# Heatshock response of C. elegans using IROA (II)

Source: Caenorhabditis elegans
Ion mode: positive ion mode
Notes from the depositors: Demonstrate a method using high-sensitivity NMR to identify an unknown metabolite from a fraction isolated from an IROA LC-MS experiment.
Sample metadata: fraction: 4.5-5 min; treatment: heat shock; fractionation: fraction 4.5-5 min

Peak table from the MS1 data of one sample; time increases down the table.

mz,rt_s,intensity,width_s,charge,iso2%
158.961,128,4.5e6,33,-,-
70.013,128,4.2e6,43,-,-
214.026,130,5.0e5,4,-,-
358.104,130,1.8e6,4,1,-
357.101,130,1.2e6,4,-,-
356.097,130,4.6e5,4,-,-
349.074,131,1.6e6,4,1,19
348.070,131,2.8e6,4,-,-
130.082,132,7.6e5,4,-,-
128.072,132,1.7e6,4,1,-
124.059,132,1.1e6,4,1,9
203.139,132,4.5e5,4,-,-
127.069,132,4.1e5,5,-,-
123.055,132,5.7e6,4,1,4
145.070,134,3.7e6,4,1,-
140.054,134,2.0e6,4,1,-
144.067,134,1.3e6,4,-,-
145.134,134,1.1e6,4,-,-
150.150,134,6.9e5,4,-,-
149.147,134,4.8e5,4,-,-
116.966,134,4.3e5,86,-,-
190.141,142,9.8e5,4,1,-
189.134,142,3.3e6,4,-,-
188.128,143,1.0e6,5,-,-
174.052,144,2.5e6,4,-,-
173.049,144,7.6e5,4,-,-
170.039,144,6.2e5,4,1,22
169.036,145,2.4e6,4,-,-
107.070,146,1.3e6,4,-,-
124.097,146,9.4e5,4,-,-
191.023,146,5.8e5,5,-,-
152.128,146,5.2e5,4,-,-
89.060,146,5.2e5,8,-,-
172.133,147,5.4e5,4,-,-
134.063,150,7.3e5,4,-,-
214.002,150,7.2e5,4,-,-
135.067,151,1.3e6,4,-,-
152.032,151,1.2e6,4,1,-
229.975,151,6.9e5,4,-,-
232.013,151,5.3e5,4,-,-
134.534,151,4.4e5,4,-,-
128.071,152,4.9e5,6,-,-
87.080,154,5.2e5,163,-,-
130.965,154,3.2e6,155,-,-
145.017,154,7.9e5,151,-,-
87.044,154,6.2e5,6,-,-
163.041,154,5.0e5,4,-,-
137.046,155,4.6e6,4,-,-
142.063,155,4.4e6,4,-,-
164.044,155,1.5e6,4,-,-
141.059,155,1.5e6,4,1,-
187.120,155,7.0e5,4,-,-
159.028,155,1.6e6,4,-,-
138.049,155,1.3e6,4,-,-
182.104,155,7.5e5,4,-,-
158.961,156,4.7e6,89,-,-
163.028,156,7.7e5,150,-,-
81.521,157,1.5e6,21,-,-
126.998,157,1.3e6,97,-,-
153.956,160,2.6e6,114,-,-
201.008,160,1.4e6,151,-,-
166.986,160,9.2e5,77,-,-
70.013,161,3.5e6,6,-,-
291.138,161,7.5e5,5,-,-
301.172,161,7.0e5,5,-,-
290.135,162,1.4e6,5,-,-
300.168,162,8.1e5,5,-,-
162.007,162,4.4e5,116,-,-
299.165,163,5.4e5,5,-,-
181.951,165,8.8e5,115,-,-
70.013,165,3.6e6,6,-,-
99.003,165,1.5e6,95,-,-
163.940,166,1.8e6,115,-,-
81.521,166,1.5e6,16,-,-
135.945,166,4.4e6,114,-,-
176.972,166,1.3e6,120,-,-
148.976,167,5.5e6,154,-,-
214.918,167,6.9e5,73,-,-
171.992,167,1.1e6,165,-,-
124.087,167,5.2e5,5,-,-
107.950,168,8.1e5,107,-,-
125.961,168,9.7e5,109,-,-
103.112,169,4.1e5,162,-,-
70.013,171,3.2e6,8,-,-
158.154,172,8.9e5,5,1,-
177.992,172,6.4e5,115,-,-
282.905,172,5.2e5,73,-,-
181.108,174,1.7e6,5,1,-
84.079,174,5.4e5,4,-,-
84.073,174,4.1e5,1,-,-
232.928,175,1.1e6,73,-,-
220.935,175,8.6e5,73,-,-
233.113,175,6.9e5,4,-,-
307.188,177,9.5e5,3,-,-
308.192,177,9.3e5,3,-,-
295.148,177,5.8e5,3,1,-
306.185,177,5.3e5,4,-,-
294.145,177,8.3e5,3,-,-
178.001,178,8.8e5,5,-,-
222.972,178,5.9e5,5,-,-
202.021,178,5.9e5,5,-,-
197.015,178,4.4e5,5,-,-
160.994,178,4.2e5,5,-,-
202.986,178,1.7e6,5,-,-
179.005,178,1.5e6,5,-,-
207.000,178,1.4e6,5,-,-
198.007,178,8.2e5,5,-,-
218.959,178,8.0e5,5,1,15
181.009,178,5.6e5,5,-,-
193.002,178,5.4e5,5,-,-
185.022,178,4.7e5,5,-,-
110.519,178,4.2e5,5,-,-
101.023,178,1.8e6,4,-,-
104.033,178,9.1e5,4,-,-
145.029,178,6.1e5,4,-,-
105.037,179,1.6e6,4,-,-
279.021,179,1.1e6,3,1,26
141.016,179,7.2e5,4,-,-
278.017,179,5.9e5,4,-,-
275.007,179,5.5e5,4,-,-
213.980,179,5.5e5,5,-,-
108.513,179,5.4e5,5,-,-
235.962,179,5.3e5,7,1,-
190.964,179,4.2e5,5,-,-
174.991,179,2.0e6,5,-,-
222.095,179,1.2e6,4,1,8
231.126,179,1.1e6,4,-,-
162.998,179,8.8e5,5,-,-
205.996,179,7.6e5,5,-,-
156.981,179,6.0e5,5,-,-
175.995,179,5.2e5,5,-,-
220.997,179,5.0e5,5,-,-
203.990,179,4.8e5,5,-,-
224.968,179,4.6e5,6,-,-
102.027,179,4.5e5,4,-,-
225.010,179,4.5e5,5,-,-
221.092,179,2.1e6,4,-,-
232.129,179,1.7e6,5,-,-
172.092,184,7.7e5,4,-,-
166.072,185,6.4e5,5,-,-
79.018,186,5.5e6,8,-,-
140.054,186,3.0e6,5,1,-
232.928,186,1.2e6,38,-,-
122.043,186,1.2e6,5,-,-
161.032,186,5.0e5,5,-,-
248.900,186,7.4e5,37,-,-
282.905,187,7.1e5,42,-,-
164.126,187,4.5e5,14,-,-
298.877,187,4.1e5,38,-,-
149.023,188,5.0e5,194,-,-
163.123,188,4.0e6,14,-,-
214.918,190,7.7e5,38,-,-
79.018,194,4.5e6,28,-,-
137.119,194,4.5e6,5,-,-
133.105,194,4.2e6,5,1,5
86.096,194,2.3e6,5,-,-
91.113,194,1.7e6,5,-,-
136.115,194,8.5e5,5,-,-
87.100,194,5.1e5,5,-,-
90.110,194,5.5e5,5,-,-
201.112,194,5.0e5,170,-,-
153.041,195,1.6e6,4,-,-
158.058,195,1.4e6,4,-,-
154.044,195,4.5e5,4,-,-
157.054,195,4.1e5,4,-,-
123.055,195,5.7e5,7,1,-
129.076,195,5.3e5,6,-,-
283.149,197,4.4e5,171,-,-
84.960,197,4.7e6,21,-,-
132.066,199,4.2e5,5,-,-
211.119,200,4.2e6,5,-,-
213.126,200,3.4e6,5,1,-
212.122,200,1.5e6,5,-,-
170.958,201,1.1e6,42,-,-
152.947,204,2.2e6,46,-,-
220.935,204,1.4e6,45,-,-
288.922,204,5.3e5,41,-,-
262.128,204,4.4e5,5,-,-
135.102,206,4.8e5,108,-,-
194.074,207,5.5e5,5,-,-
172.092,208,4.3e6,5,-,-
188.054,208,5.8e5,5,-,-
166.072,208,4.9e6,5,1,4
171.089,208,1.8e6,5,-,-
167.076,208,1.5e6,5,1,-
134.109,208,5.9e5,2,-,-
218.139,209,5.0e5,60,-,-
133.105,209,4.3e6,5,1,6
137.119,210,4.3e6,5,-,-
202.180,210,1.7e6,6,1,-
203.223,210,1.5e6,28,-,-
91.113,210,1.5e6,5,-,-
136.115,210,1.2e6,5,-,-
86.096,210,2.0e6,6,-,-
90.110,210,4.5e5,5,-,-
87.100,210,4.1e5,5,-,-
86.060,214,5.2e5,6,-,-
136.062,217,6.8e5,3,-,-
186.956,218,1.5e6,44,-,-
183.084,219,2.5e6,3,1,6
